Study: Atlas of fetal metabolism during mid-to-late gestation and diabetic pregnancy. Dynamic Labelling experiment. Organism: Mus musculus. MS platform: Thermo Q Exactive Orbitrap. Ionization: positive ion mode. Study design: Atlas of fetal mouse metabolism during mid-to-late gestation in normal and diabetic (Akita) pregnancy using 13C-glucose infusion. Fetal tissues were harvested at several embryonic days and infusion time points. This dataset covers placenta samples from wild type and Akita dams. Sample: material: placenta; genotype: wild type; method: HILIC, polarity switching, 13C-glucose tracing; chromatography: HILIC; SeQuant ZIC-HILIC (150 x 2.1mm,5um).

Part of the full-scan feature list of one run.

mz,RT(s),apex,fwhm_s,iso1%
179.090,739,7.3e4,17,-
175.129,739,5.1e4,23,-
175.131,739,4.4e4,17,-
72.081,739,3.7e4,53,-
235.056,739,2.8e4,17,-
253.096,739,2.7e4,23,-
175.104,739,2.5e4,17,-
241.064,739,2.5e4,17,-
175.144,739,1.9e4,20,-
175.101,739,1.8e4,17,-
161.096,739,1.6e4,353,-
112.116,739,1.3e4,98,-
621.191,739,9.8e3,50,-
138.055,739,9.5e3,147,-
87.079,739,8.7e3,20,-
211.169,739,8.1e3,129,-
215.076,739,7.5e3,170,-
150.112,739,7.3e3,50,-
714.891,739,6.5e3,23,-
166.107,739,6.4e3,258,-
228.232,739,6.3e3,177,-
163.075,739,6.0e3,267,-
155.990,739,5.7e3,150,-
89.079,739,5.5e3,294,-
135.076,739,5.5e3,140,-
154.122,739,5.3e3,200,-
141.066,739,4.9e3,186,-
108.045,739,4.4e3,183,-
125.060,739,3.7e3,30,-
157.108,742,6.8e4,23,-
219.108,742,4.2e4,17,-
70.065,742,3.9e4,20,-
114.103,742,3.4e4,23,-
213.074,742,3.2e4,17,-
180.074,742,2.2e4,17,-
259.075,742,2.1e4,17,-
144.605,742,1.8e4,17,-
391.051,742,1.3e4,14,-
131.129,742,1.2e4,23,-
136.076,742,6.5e3,187,-
156.102,742,5.8e3,180,-
129.091,742,5.6e3,23,-
137.071,742,5.3e3,137,-
196.080,742,5.2e3,33,-
110.105,742,4.7e3,280,-
280.934,742,3.7e3,120,-
175.094,745,1.6e4,26,-
175.136,745,9.7e3,26,-
175.147,745,9.5e3,23,-
74.023,745,8.1e3,20,-
180.101,745,6.5e3,56,-
185.117,745,5.6e3,61,-
149.026,745,5.3e3,30,-
197.128,745,4.7e3,53,-
380.893,745,3.7e3,40,-
157.122,749,6.6e3,46,-
709.645,749,6.1e3,26,-
151.050,749,6.1e3,145,-
124.937,749,6.0e3,160,-
120.081,749,5.1e3,193,-
137.025,749,5.0e3,183,-
314.178,749,5.0e3,43,-
185.153,749,4.9e3,50,-
163.039,749,4.9e3,30,-
276.071,752,9.1e4,17,-
388.022,752,5.7e4,17,-
258.060,752,5.0e4,17,-
194.044,752,3.5e4,17,-
212.055,752,3.2e4,17,-
382.014,752,2.1e4,13,-
464.003,752,1.7e4,13,-
148.097,752,7.0e3,293,-
199.144,752,6.2e3,71,-
140.070,752,6.2e3,102,-
169.133,752,5.3e3,157,-
228.123,752,4.9e3,133,-
212.061,752,4.8e3,27,-
256.263,752,4.5e3,117,-
286.055,756,9.4e4,17,-
410.004,756,1.7e4,17,-
577.127,756,1.2e4,13,-
183.101,756,7.4e3,283,-
112.117,756,5.4e3,170,-
210.185,756,4.5e3,144,-
197.153,756,4.3e3,170,-
80.021,756,4.0e3,184,-
189.125,759,3.2e4,20,-
400.222,759,2.5e4,16,-
308.090,759,7.0e3,65,-
153.102,759,4.3e3,157,-
215.102,759,4.3e3,133,-
98.984,759,3.8e3,51,-
149.132,759,3.7e3,40,-
190.131,762,7.0e4,20,-
211.116,762,3.3e4,20,-
172.108,762,2.9e4,20,-
112.109,762,1.2e4,56,-
233.098,762,1.1e4,10,-
126.103,762,1.0e4,20,-
212.111,762,7.5e3,110,-
176.961,762,7.1e3,140,-
225.123,762,4.7e3,173,-
215.164,762,4.5e3,170,-
139.123,762,4.4e3,187,-
295.972,762,4.3e3,103,-
434.037,762,4.1e3,99,-
354.209,762,3.4e3,13,-
189.123,765,1.2e4,20,-
242.907,765,9.2e3,160,-
354.035,765,6.6e3,31,-
212.164,765,5.5e3,193,-
140.959,769,7.9e3,147,-
147.080,769,6.8e3,137,-
266.966,769,3.8e3,38,-
396.915,772,1.8e4,146,-
96.089,772,4.4e3,166,-
120.048,772,3.4e3,66,-
300.928,775,8.3e3,147,-
399.143,775,3.9e3,41,-
200.128,775,3.3e3,154,-
246.921,779,5.1e3,147,-
182.117,779,2.7e3,104,-
252.162,782,4.3e4,21,21
391.959,782,9.8e3,140,-
313.982,782,9.7e3,153,-
309.165,782,7.6e3,96,-
156.110,782,4.5e3,160,-
397.915,782,4.3e3,97,-
828.085,782,3.6e3,18,-
101.071,782,3.4e3,42,-
414.876,782,3.4e3,56,-
234.089,782,3.3e3,107,-
83.086,782,3.3e3,73,-
454.868,786,4.5e3,103,-
438.883,786,3.3e3,17,-
103.956,786,3.0e3,39,-
212.114,789,4.9e3,117,-
145.097,789,3.9e3,127,-
340.881,789,2.6e3,39,-
304.899,793,1.8e4,157,-
515.986,793,3.6e3,100,-
188.128,793,3.3e3,14,-
156.138,793,3.3e3,157,-
170.129,793,2.6e3,35,-
218.936,796,8.5e3,147,-
105.074,796,6.4e3,123,-
474.892,796,4.2e3,79,-
302.916,796,4.2e3,103,-
380.893,796,3.6e3,45,-
115.070,796,2.6e3,24,-
261.120,800,1.4e4,110,-
303.902,800,5.1e3,117,-
123.964,800,3.2e3,56,-
394.876,800,3.0e3,66,-
322.909,803,8.9e3,170,-
119.086,803,7.9e3,130,-
334.910,803,6.3e3,140,-
103.123,803,4.6e3,160,-
210.112,803,2.9e3,32,-
390.963,803,2.7e3,35,-
193.094,807,7.3e4,110,10
251.054,807,8.2e3,107,-
124.076,807,4.6e3,627,-
212.061,807,4.1e3,83,-
438.883,807,3.8e3,59,-
311.944,810,2.2e4,127,-
382.876,810,1.5e4,153,-
278.902,810,1.1e4,147,-
402.875,810,3.9e3,66,-
314.178,810,3.4e3,21,-
233.967,814,2.5e4,140,-
112.108,814,1.1e4,113,-
287.243,814,5.1e3,35,-
395.918,814,4.5e3,93,-
338.869,814,4.1e3,103,-
319.937,814,3.5e3,93,-
313.933,814,3.4e3,73,-
139.086,814,2.7e3,49,-
187.096,814,2.6e3,21,-
338.907,817,6.9e3,126,-
212.127,817,4.6e3,48,-
165.091,817,3.1e3,38,-
87.044,817,2.5e3,25,-
212.081,821,1.1e4,90,-
112.109,821,8.9e3,97,-
400.886,821,7.2e3,224,-
124.087,821,2.9e3,21,-
101.079,821,2.7e3,52,-
96.045,821,2.5e3,31,-
378.899,824,1.2e4,120,-
293.933,824,1.0e4,133,-
280.983,824,5.3e3,120,-
251.978,824,4.8e3,80,-
364.865,824,4.5e3,107,-
149.132,824,2.5e3,38,-
468.853,824,2.5e3,32,-
209.068,828,2.1e4,93,-
318.938,828,1.8e4,147,-
203.052,828,6.6e3,134,-
179.990,828,6.1e3,180,-
